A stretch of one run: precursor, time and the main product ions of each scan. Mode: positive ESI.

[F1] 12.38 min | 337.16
|mz|I|
|:---|:---|
|237.024|5|
|273.051|6|
|277.168|8|
|283.140|7|
|291.031|12|
|292.129|7|
|293.175|4|
|301.135|15|
|309.072|5|
|318.150|4|
|319.073|100|
|319.977|10|

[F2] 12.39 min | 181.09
|mz|I|
|:---|:---|
|93.058|4|
|94.928|35|
|111.063|5|
|121.072|5|
|122.962|100|
|124.999|4|
|135.057|10|
|135.988|3|
|136.995|3|
|138.967|13|
|149.032|5|
|152.962|11|
|162.999|41|
|164.052|6|

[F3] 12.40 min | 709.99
|mz|I|
|:---|:---|
|486.767|5|
|527.352|10|
|558.564|5|
|627.463|7|
|630.291|7|
|641.040|5|
|647.320|13|
|655.272|5|
|660.117|5|
|665.389|16|
|666.246|24|
|671.608|5|
|673.102|11|
|674.261|17|
|678.127|12|
|684.317|5|
|691.043|100|
|692.081|76|
|692.995|8|
|695.094|5|
|699.996|10|
|701.055|10|

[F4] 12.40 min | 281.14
|mz|I|
|:---|:---|
|162.924|3|
|207.103|3|
|217.021|5|
|219.009|3|
|220.964|7|
|222.181|3|
|223.095|3|
|225.203|4|
|235.063|19|
|236.201|5|
|237.145|5|
|239.103|8|
|245.149|17|
|253.139|9|
|262.312|8|
|263.097|100|
|264.168|7|

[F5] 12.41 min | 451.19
|mz|I|
|:---|:---|
|370.333|4|
|377.010|4|
|387.188|4|
|388.223|3|
|389.218|4|
|397.196|6|
|404.172|4|
|405.206|12|
|406.139|7|
|407.214|11|
|409.280|3|
|414.168|4|
|415.168|11|
|423.269|5|
|432.229|12|
|433.134|100|
|434.094|17|
|442.053|4|

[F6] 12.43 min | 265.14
|mz|I|
|:---|:---|
|177.213|4|
|191.112|4|
|193.100|3|
|201.229|6|
|205.108|10|
|219.062|18|
|220.221|3|
|221.124|9|
|223.095|6|
|229.206|8|
|233.189|3|
|237.209|9|
|247.094|100|
|247.988|8|

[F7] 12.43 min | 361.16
|mz|I|
|:---|:---|
|273.302|3|
|297.067|5|
|299.069|5|
|301.041|5|
|315.062|12|
|316.057|4|
|317.164|10|
|318.058|4|
|325.049|11|
|342.231|9|
|343.113|100|
|344.168|10|

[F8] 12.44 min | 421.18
|mz|I|
|:---|:---|
|305.183|3|
|357.197|4|
|359.089|5|
|361.231|4|
|375.114|16|
|375.875|4|
|377.144|11|
|385.081|20|
|402.338|14|
|403.102|100|
|404.095|11|

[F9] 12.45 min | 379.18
|mz|I|
|:---|:---|
|317.237|3|
|333.081|13|
|334.076|4|
|335.057|8|
|337.167|4|
|343.128|10|
|347.144|4|
|351.016|4|
|360.073|7|
|361.007|100|
|362.129|8|
|369.995|3|

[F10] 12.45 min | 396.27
|mz|I|
|:---|:---|
|144.961|5|
|159.036|5|
|173.074|6|
|201.244|4|
|278.214|11|
|288.331|8|
|292.261|5|
|296.247|5|
|306.269|47|
|324.256|55|
|333.384|7|
|334.867|5|
|336.161|5|
|350.260|33|
|351.147|18|
|352.171|12|
|360.230|9|
|360.920|10|
|364.084|4|
|378.093|100|
|379.111|50|
|396.271|17|

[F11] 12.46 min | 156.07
|mz|I|
|:---|:---|
|72.896|9|
|95.950|6|
|96.984|5|
|99.946|3|
|109.988|27|
|110.945|4|
|113.902|100|
|127.994|21|
|137.969|73|
|139.063|10|

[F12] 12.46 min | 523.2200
|mz|I|
|:---|:---|
|459.152|5|
|461.250|8|
|469.394|4|
|477.197|6|
|479.161|9|
|486.230|4|
|487.161|17|
|488.119|8|
|491.357|5|
|504.376|29|
|505.117|100|
|506.044|22|
|513.893|3|

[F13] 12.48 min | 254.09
|mz|I|
|:---|:---|
|88.012|6|
|97.993|5|
|114.956|12|
|115.959|8|
|147.964|5|
|162.020|6|
|180.082|35|
|208.138|3|
|210.008|3|
|212.080|3|
|226.241|5|
|235.119|10|
|236.038|100|
|237.062|5|
|254.092|27|

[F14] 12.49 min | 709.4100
|mz|I|
|:---|:---|
|545.074|5|
|565.140|6|
|593.041|4|
|603.271|4|
|645.219|5|
|654.884|8|
|655.919|5|
|658.930|6|
|663.171|11|
|665.156|23|
|670.748|5|
|673.084|14|
|674.017|5|
|677.360|8|
|681.223|4|
|683.391|6|
|690.690|17|
|691.202|100|
|692.024|17|
|692.935|4|
|699.768|7|
|700.315|6|

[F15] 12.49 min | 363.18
|mz|I|
|:---|:---|
|285.223|8|
|299.090|7|
|301.162|5|
|303.159|5|
|309.099|4|
|317.042|14|
|318.231|5|
|319.122|8|
|327.135|22|
|330.978|3|
|335.132|4|
|344.189|11|
|345.072|100|
|346.103|11|

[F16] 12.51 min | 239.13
|mz|I|
|:---|:---|
|125.095|3|
|157.001|12|
|165.054|9|
|175.056|4|
|177.073|11|
|179.089|9|
|180.993|4|
|193.036|9|
|195.009|7|
|196.948|8|
|203.031|9|
|211.157|8|
|221.039|100|
|222.032|4|

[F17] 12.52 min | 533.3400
|mz|I|
|:---|:---|
|221.203|4|
|293.247|3|
|405.421|4|
|443.093|3|
|455.172|3|
|469.224|4|
|471.376|5|
|473.059|5|
|479.195|3|
|487.159|8|
|488.284|4|
|489.172|13|
|490.179|5|
|497.130|15|
|498.162|5|
|501.166|6|
|502.097|4|
|505.222|5|
|515.124|100|
|516.165|36|
|524.648|37|
|525.411|5|

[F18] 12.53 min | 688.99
|mz|I|
|:---|:---|
|523.167|4|
|526.407|3|
|600.043|5|
|601.523|4|
|626.123|16|
|627.310|7|
|642.078|7|
|642.790|7|
|643.593|9|
|644.263|22|
|645.164|23|
|649.994|5|
|652.075|19|
|653.130|14|
|655.951|4|
|656.462|4|
|659.166|8|
|661.470|6|
|670.239|100|
|671.095|91|
|672.127|9|
|679.221|10|

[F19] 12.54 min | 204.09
|mz|I|
|:---|:---|
|125.973|47|
|137.978|9|
|162.091|7|
|168.008|34|
|176.008|8|
|185.953|100|

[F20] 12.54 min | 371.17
|mz|I|
|:---|:---|
|243.107|9|
|297.047|4|
|301.322|3|
|307.111|3|
|307.996|4|
|311.029|7|
|313.155|5|
|325.202|21|
|326.198|9|
|327.189|10|
|328.097|5|
|329.193|5|
|334.115|4|
|335.126|19|
|339.062|5|
|343.018|7|
|352.197|14|
|353.121|100|
|354.038|18|

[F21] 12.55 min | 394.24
|mz|I|
|:---|:---|
|261.219|6|
|320.022|6|
|330.981|10|
|335.172|3|
|348.069|15|
|349.148|99|
|350.145|10|
|351.095|4|
|358.206|11|
|359.248|14|
|366.144|3|
|376.158|100|
|377.034|28|

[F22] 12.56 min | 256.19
|mz|I|
|:---|:---|
|152.935|27|
|182.000|8|
|194.058|4|
|195.120|5|
|196.171|12|
|196.962|5|
|200.212|5|
|210.047|14|
|210.975|64|
|212.182|8|
|213.200|5|
|214.135|9|
|215.157|6|
|220.090|6|
|224.144|6|
|225.207|3|
|228.168|23|
|229.106|9|
|237.241|3|
|238.084|100|
|239.045|33|
|241.033|4|

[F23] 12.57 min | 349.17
|mz|I|
|:---|:---|
|154.930|16|
|173.062|17|
|217.123|25|
|260.997|37|
|284.966|7|
|286.990|8|
|289.191|3|
|303.190|10|
|304.176|5|
|305.121|12|
|313.166|11|
|317.151|5|
|330.195|6|
|331.059|100|
|332.124|8|

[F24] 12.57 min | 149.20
|mz|I|
|:---|:---|
|91.126|5|
|93.055|22|
|104.862|16|
|106.852|70|
|107.983|67|
|119.105|12|
|120.980|100|
|130.941|85|
|132.119|33|
|132.861|4|

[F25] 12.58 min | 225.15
|mz|I|
|:---|:---|
|109.066|4|
|137.038|3|
|148.986|5|
|151.049|7|
|161.086|3|
|163.144|4|
|165.074|12|
|179.093|9|
|181.124|9|
|183.123|7|
|189.083|11|
|190.095|6|
|193.031|3|
|197.067|15|
|207.065|100|
|208.045|7|

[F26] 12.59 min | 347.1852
|mz|I|
|:---|:---|
|174.147|6|
|214.179|4|
|247.139|3|
|283.106|5|
|285.249|6|
|287.078|15|
|301.170|20|
|302.022|4|
|303.081|12|
|304.223|4|
|305.139|4|
|311.181|12|
|315.138|15|
|319.213|5|
|328.135|8|
|329.148|100|
|330.121|11|

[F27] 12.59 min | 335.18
|mz|I|
|:---|:---|
|229.155|3|
|243.272|3|
|245.162|3|
|251.190|4|
|271.137|7|
|272.995|5|
|275.066|8|
|289.090|18|
|290.107|6|
|291.159|7|
|293.124|3|
|299.109|15|
|307.044|11|
|317.034|100|
|318.147|6|
|335.176|14|

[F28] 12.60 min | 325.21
|mz|I|
|:---|:---|
|261.117|6|
|263.109|4|
|268.082|12|
|269.165|56|
|279.169|16|
|280.183|6|
|281.076|9|
|283.053|4|
|289.138|11|
|293.178|3|
|297.059|4|
|307.075|100|
|308.085|10|

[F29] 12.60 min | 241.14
|mz|I|
|:---|:---|
|155.021|4|
|167.116|4|
|177.022|3|
|180.954|7|
|195.148|5|
|197.137|4|
|197.965|4|
|199.071|5|
|205.096|15|
|213.099|15|
|223.075|100|
|224.067|6|

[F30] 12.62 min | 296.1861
|mz|I|
|:---|:---|
|192.982|3|
|194.872|4|
|206.187|3|
|222.058|3|
|234.190|5|
|236.073|3|
|250.045|23|
|251.031|15|
|252.013|12|
|252.977|5|
|254.089|9|
|260.155|10|
|264.085|5|
|268.115|7|
|268.898|5|
|278.076|100|
|279.092|31|

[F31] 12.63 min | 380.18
|mz|I|
|:---|:---|
|281.082|4|
|290.106|3|
|316.125|5|
|317.160|7|
|318.141|5|
|320.171|4|
|327.167|4|
|334.090|9|
|334.963|15|
|336.201|10|
|344.121|10|
|345.062|5|
|348.157|7|
|362.109|100|
|363.036|40|

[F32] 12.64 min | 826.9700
|mz|I|
|:---|:---|
|505.991|5|
|520.004|5|
|552.547|6|
|597.143|6|
|601.294|5|
|656.252|6|
|681.951|10|
|746.271|6|
|747.312|6|
|764.008|5|
|771.896|6|
|780.852|6|
|781.533|6|
|782.459|22|
|783.316|6|
|788.194|5|
|790.144|18|
|790.916|23|
|808.229|100|
|808.991|83|
|809.539|13|
|817.222|7|

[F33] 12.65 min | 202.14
|mz|I|
|:---|:---|
|142.089|9|
|156.118|6|
|159.984|7|
|161.024|3|
|169.987|100|
|173.993|9|
|183.976|19|
|185.110|7|

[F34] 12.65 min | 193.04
|mz|I|
|:---|:---|
|98.981|4|
|119.081|18|
|120.970|3|
|123.108|4|
|124.995|5|
|133.078|14|
|135.068|10|
|137.096|8|
|146.159|4|
|147.010|17|
|148.085|4|
|149.061|14|
|150.016|12|
|151.001|30|
|151.915|16|
|157.090|6|
|163.971|8|
|164.970|29|
|174.155|23|
|174.988|100|
|176.132|11|
|177.931|6|

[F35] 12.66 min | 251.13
|mz|I|
|:---|:---|
|165.124|6|
|173.099|3|
|175.066|5|
|187.094|4|
|189.116|6|
|191.071|8|
|193.166|3|
|194.977|4|
|205.197|15|
|206.063|4|
|207.083|8|
|209.109|6|
|215.141|10|
|223.025|6|
|232.110|6|
|233.040|100|
|234.112|8|

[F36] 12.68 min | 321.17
|mz|I|
|:---|:---|
|247.127|3|
|257.157|6|
|259.065|4|
|261.005|11|
|275.216|11|
|277.057|8|
|285.139|16|
|289.083|3|
|293.094|4|
|303.077|100|
|304.023|5|

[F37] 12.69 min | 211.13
|mz|I|
|:---|:---|
|95.027|7|
|109.034|8|
|134.989|3|
|147.066|4|
|149.024|52|
|151.076|26|
|151.998|4|
|153.082|6|
|165.083|5|
|169.042|21|
|175.150|5|
|183.172|11|
|193.051|100|
|194.015|4|

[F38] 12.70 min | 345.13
|mz|I|
|:---|:---|
|239.115|3|
|281.015|65|
|285.187|4|
|299.263|11|
|301.271|5|
|302.151|3|
|303.123|4|
|309.075|9|
|313.091|100|
|317.081|5|
|326.240|9|
|327.095|88|
|328.178|13|
|345.127|4|

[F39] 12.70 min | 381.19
|mz|I|
|:---|:---|
|259.113|4|
|299.088|3|
|317.042|9|
|319.198|3|
|321.074|4|
|335.165|11|
|336.120|9|
|337.054|9|
|345.035|20|
|352.850|7|
|363.054|100|
|364.149|14|
|366.854|4|

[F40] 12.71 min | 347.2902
|mz|I|
|:---|:---|
|155.977|6|
|157.107|5|
|174.101|60|
|175.070|40|
|214.213|67|
|215.161|53|
|232.003|6|
|277.919|6|
|284.219|4|
|285.135|5|
|286.222|5|
|288.126|7|
|289.098|5|
|302.028|15|
|303.062|14|
|304.157|6|
|312.092|8|
|313.079|5|
|316.147|6|
|320.097|6|
|330.138|100|
|331.042|26|

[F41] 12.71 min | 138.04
|mz|I|
|:---|:---|
|68.902|8|
|81.869|17|
|96.007|100|
|110.028|31|
|119.928|37|
|120.886|10|

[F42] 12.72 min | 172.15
|mz|I|
|:---|:---|
|71.894|20|
|72.955|11|
|87.971|3|
|88.926|100|
|89.910|71|
|111.997|8|
|114.123|4|
|125.965|5|
|128.031|3|
|130.055|13|
|130.954|5|
|144.096|4|
|153.997|30|
|155.004|9|
|157.136|4|

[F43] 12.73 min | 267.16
|mz|I|
|:---|:---|
|123.075|4|
|160.968|5|
|167.183|4|
|193.191|5|
|203.083|3|
|206.956|7|
|208.047|4|
|209.250|5|
|210.980|5|
|221.011|16|
|222.142|4|
|223.113|7|
|225.058|7|
|231.171|13|
|235.012|5|
|238.222|3|
|239.052|7|
|249.038|100|
|249.987|6|

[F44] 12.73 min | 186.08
|mz|I|
|:---|:---|
|59.936|4|
|97.989|4|
|125.995|28|
|127.083|6|
|130.171|3|
|137.966|8|
|140.070|6|
|142.095|7|
|144.100|23|
|150.163|3|
|154.072|100|
|158.019|4|
|168.018|98|
|169.081|6|

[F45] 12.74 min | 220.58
|mz|I|
|:---|:---|
|105.051|4|
|136.112|6|
|137.140|3|
|149.102|3|
|159.931|10|
|161.079|14|
|162.105|6|
|163.000|16|
|174.079|18|
|175.110|26|
|176.080|7|
|177.055|14|
|178.010|17|
|179.068|28|
|191.153|4|
|192.067|22|
|193.114|18|
|202.027|100|
|202.998|81|
|205.139|4|

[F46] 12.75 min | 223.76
|mz|I|
|:---|:---|
|128.147|4|
|130.072|5|
|148.077|7|
|149.065|5|
|150.065|6|
|151.031|4|
|153.025|6|
|163.097|20|
|163.960|8|
|165.063|14|
|166.991|6|
|177.007|22|
|178.014|11|
|179.103|6|
|181.069|12|
|182.081|7|
|182.971|5|
|194.980|16|
|196.104|6|
|205.066|100|
|206.090|63|
|207.155|7|

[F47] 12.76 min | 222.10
|mz|I|
|:---|:---|
|72.940|4|
|88.052|11|
|98.107|3|
|102.097|4|
|116.006|8|
|129.962|10|
|147.997|44|
|161.950|6|
|162.954|8|
|165.996|4|
|175.974|7|
|178.145|6|
|179.048|8|
|180.013|10|
|193.127|5|
|194.077|9|
|203.012|11|
|204.051|100|
|204.995|10|

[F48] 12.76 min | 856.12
|mz|I|
|:---|:---|
|381.094|20|
|445.235|11|
|460.301|15|
|498.203|11|
|535.848|11|
|556.098|11|
|672.812|34|
|712.000|15|
|724.281|11|
|728.015|16|
|732.259|10|
|767.368|15|
|793.330|28|
|796.280|14|
|798.295|9|
|815.908|44|
|820.196|15|
|823.159|10|
|824.580|19|
|837.290|100|
|838.294|93|
|844.004|15|

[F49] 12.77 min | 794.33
|mz|I|
|:---|:---|
|412.880|9|
|558.904|7|
|608.264|9|
|611.930|7|
|623.134|10|
|693.875|8|
|704.236|8|
|712.270|10|
|714.280|13|
|727.172|11|
|732.424|12|
|748.181|9|
|749.317|8|
|750.475|36|
|753.206|7|
|757.345|9|
|770.807|9|
|772.283|9|
|776.082|100|
|776.645|12|
|777.402|10|
|784.904|29|

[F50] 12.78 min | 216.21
|mz|I|
|:---|:---|
|174.011|3|
|174.864|4|
|188.143|6|
|198.114|100|
|199.051|23|

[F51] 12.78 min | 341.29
|mz|I|
|:---|:---|
|171.071|25|
|281.103|6|
|295.051|11|
|296.157|8|
|297.128|5|
|298.127|6|
|299.062|5|
|305.239|9|
|306.025|3|
|309.214|7|
|313.233|4|
|323.039|100|
|324.042|26|

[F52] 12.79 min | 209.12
|mz|I|
|:---|:---|
|127.143|5|
|131.119|4|
|135.016|3|
|137.096|3|
|149.039|23|
|151.107|16|
|153.060|4|
|163.172|13|
|165.022|4|
|166.995|15|
|181.085|10|
|190.989|100|

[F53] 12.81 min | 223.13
|mz|I|
|:---|:---|
|149.147|4|
|159.073|4|
|163.048|15|
|165.048|6|
|176.963|10|
|181.010|6|
|191.059|3|
|195.187|9|
|204.082|3|
|205.022|100|
|205.999|3|

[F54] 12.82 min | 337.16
|mz|I|
|:---|:---|
|209.025|3|
|265.002|4|
|273.054|9|
|275.140|5|
|277.109|4|
|291.041|21|
|292.017|5|
|293.121|6|
|301.122|14|
|309.143|9|
|319.120|100|
|320.097|9|

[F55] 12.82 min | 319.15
|mz|I|
|:---|:---|
|254.986|5|
|257.047|3|
|259.098|9|
|273.089|17|
|275.206|8|
|277.170|4|
|283.031|13|
|287.075|4|
|291.094|4|
|301.086|100|
|302.053|5|

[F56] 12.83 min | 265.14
|mz|I|
|:---|:---|
|186.974|5|
|201.034|4|
|203.193|4|
|205.024|9|
|207.007|4|
|209.170|3|
|219.059|20|
|221.201|8|
|223.176|8|
|229.050|10|
|237.121|8|
|247.090|100|
|248.051|5|

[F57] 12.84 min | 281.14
|mz|I|
|:---|:---|
|193.049|5|
|217.045|4|
|219.066|4|
|221.087|7|
|235.112|11|
|239.075|4|
|245.103|12|
|253.079|13|
|263.060|100|

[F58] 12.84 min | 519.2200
|mz|I|
|:---|:---|
|437.250|4|
|455.150|5|
|459.220|3|
|465.012|6|
|472.103|3|
|473.288|4|
|475.209|9|
|483.113|14|
|484.208|3|
|491.217|4|
|500.273|14|
|501.105|100|
|502.082|8|
|510.273|3|

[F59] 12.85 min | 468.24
|mz|I|
|:---|:---|
|173.143|8|
|298.122|3|
|315.151|3|
|323.097|3|
|377.360|3|
|405.170|4|
|405.982|4|
|407.057|6|
|408.224|4|
|409.086|4|
|422.131|6|
|423.084|9|
|424.202|9|
|425.287|7|
|426.317|4|
|432.227|15|
|433.114|33|
|436.031|4|
|449.109|18|
|450.143|100|
|451.065|58|
|459.203|13|

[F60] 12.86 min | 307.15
|mz|I|
|:---|:---|
|229.166|4|
|233.095|3|
|243.108|3|
|245.124|3|
|247.070|8|
|261.015|13|
|262.125|4|
|271.095|14|
|275.111|5|
|279.135|4|
|288.222|12|
|289.125|100|
|290.076|7|

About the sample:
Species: Ircinia campana
Acquired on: 7T LTQ FT Ultra, Thermo Fisher Scientific
Study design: Dissolved organic matter in reef seawater was profiled to test how sponge metabolism changes its composition. Seawater entering (inhalant) and exiting (exhalent) two Caribbean sponge species was compared with off reef seawater.
Treatment: exhalent seawater
Material: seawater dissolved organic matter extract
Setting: near-shore hard bottom reef
Method: reverse phase LC, positive ESI, FT-ICR
Study: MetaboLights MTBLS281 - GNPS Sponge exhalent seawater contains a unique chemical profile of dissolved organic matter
